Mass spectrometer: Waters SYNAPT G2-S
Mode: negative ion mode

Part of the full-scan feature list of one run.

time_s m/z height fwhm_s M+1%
330 206.082 1.2e3 9 -
331 330.203 4.7e3 7 20
331 806.369 1.4e3 7 -
331 652.290 1.4e3 13 38
331 308.158 1.2e3 11 -
331 511.287 8.9e2 22 -
332 240.085 7.4e3 7 9
332 286.177 3.0e3 10 -
332 199.007 2.6e3 12 -
332 528.276 1.6e3 12 -
332 502.269 1.6e3 8 -
332 550.255 1.4e3 8 -
332 508.238 1.2e3 11 -
332 670.376 1.2e3 7 -
332 385.186 1.1e3 9 -
332 612.298 1.0e3 10 -
332 671.375 9.9e2 8 -
333 74.025 4.2e3 7 -
333 302.055 1.9e3 7 -
333 340.187 1.5e3 14 -
333 358.198 1.4e3 16 -
333 971.499 1.3e3 5 62
333 1017.480 1.3e3 6 -
333 556.302 1.2e3 12 -
333 513.338 1.1e3 10 -
333 230.056 9.6e2 6 -
333 583.271 9.5e2 6 -
333 476.216 9.3e2 25 -
333 376.060 9.3e2 8 -
333 657.322 8.6e2 27 -
333 639.341 8.5e2 8 -
333 308.074 8.5e2 5 -
335 445.077 2.3e3 6 -
335 582.322 1.2e3 13 -
335 660.354 1.1e3 5 -
336 385.245 7.0e3 6 26
336 904.423 6.6e3 5 41
336 253.051 3.7e3 7 18
336 371.229 2.2e3 6 -
336 948.388 2.2e3 6 32
336 926.406 2.0e3 5 -
336 719.341 1.5e3 5 36
336 907.450 1.4e3 4 -
336 381.226 1.2e3 5 -
336 560.237 1.2e3 5 -
336 407.226 1.1e3 5 -
336 475.256 1.1e3 6 -
336 668.335 9.2e2 5 -
336 405.177 8.5e2 15 -
337 572.303 4.6e3 7 38
337 610.318 2.5e3 7 -
337 601.283 2.1e3 9 41
337 431.249 2.1e3 6 -
337 428.251 1.7e3 6 -
337 562.258 1.4e3 14 -
337 615.298 1.3e3 15 45
337 335.022 1.2e3 6 -
337 588.300 1.1e3 20 -
337 453.232 1.1e3 4 -
337 367.176 1.0e3 12 -
337 614.385 9.3e2 10 -
338 417.234 6.4e3 6 26
338 300.192 5.3e3 9 17
338 635.302 3.4e3 5 -
338 343.198 3.3e3 12 -
338 373.208 2.8e3 11 22
338 738.412 2.5e3 8 30
338 859.414 2.3e3 4 37
338 365.180 1.8e3 11 -
338 1059.525 1.5e3 5 48
338 459.244 1.4e3 17 -
338 243.171 1.3e3 5 -
338 772.384 1.2e3 6 -
338 468.282 1.2e3 8 -
338 766.517 1.2e3 7 42
338 623.265 9.7e2 10 -
338 881.394 9.1e2 5 -
338 794.368 8.7e2 12 -
338 439.218 8.5e2 7 -
339 485.273 2.6e3 11 -
339 484.277 2.2e3 9 -
339 326.208 1.8e3 8 -
339 780.362 1.5e3 8 49
339 756.387 1.4e3 12 -
339 688.332 1.2e3 7 52
339 368.179 1.2e3 13 -
339 847.392 1.2e3 9 -
339 446.206 1.1e3 10 -
339 910.496 1.0e3 5 -
339 708.359 1.0e3 20 52
340 387.224 4.2e3 10 18
340 671.408 2.0e3 7 -
340 539.282 1.9e3 10 33
340 857.432 1.9e3 7 31
340 363.180 1.5e3 11 -
340 941.501 1.5e3 4 -
340 537.059 1.4e3 5 -
340 741.420 1.3e3 10 -
340 679.338 1.2e3 8 -
340 175.025 9.5e2 5 -
